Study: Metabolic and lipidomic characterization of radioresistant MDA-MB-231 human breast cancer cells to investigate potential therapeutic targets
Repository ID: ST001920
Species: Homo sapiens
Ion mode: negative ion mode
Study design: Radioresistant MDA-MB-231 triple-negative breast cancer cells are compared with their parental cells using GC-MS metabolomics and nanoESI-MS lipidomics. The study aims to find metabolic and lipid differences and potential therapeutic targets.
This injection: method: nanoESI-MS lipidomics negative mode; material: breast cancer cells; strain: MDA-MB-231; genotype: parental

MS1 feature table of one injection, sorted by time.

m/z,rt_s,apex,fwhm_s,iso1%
560.4,32,6.4e3,4,-
883.6,32,3.4e3,7,-
746.5,32,3.1e3,4,-
552.3,32,2.9e3,3,-
863.7,32,6.6e3,4,-
761.4,32,6.4e3,7,-
835.6,32,6.1e3,8,-
807.5,32,5.5e3,2,-
589.4,32,3.4e3,5,-
1067.2,32,3.4e3,3,-
556.5,32,3.4e3,1,-
722.6,32,2.9e3,5,-
640.1,32,2.5e3,10,-
841.5,32,2.4e3,1,-
578.2,32,5.4e3,3,-
761.9,32,4.5e3,3,-
587.7,32,4.4e3,5,-
580.3,32,3.5e3,8,-
719.6,32,3.2e3,5,-
580.9,32,3.2e3,2,-
844.4,32,2.8e3,6,-
812.3,32,2.6e3,6,-
642.2,32,2.4e3,2,-
818.4,32,6.1e3,7,-
818.2,32,4.9e3,3,-
888.6,32,4.6e3,2,-
784.0,32,4.4e3,5,-
615.3,32,2.7e3,5,-
1068.9,32,2.6e3,3,-
775.8,32,2.5e3,2,-
589.1,32,4.9e3,4,-
806.7,32,3.7e3,9,-
569.3,32,3.2e3,5,-
1038.3,32,2.9e3,5,-
626.2,32,2.7e3,9,-
723.5,32,2.6e3,5,-
1042.3,32,2.4e3,1,-
1014.5,32,2.7e3,7,-
758.1,32,4.9e3,6,-
819.5,32,4.6e3,3,-
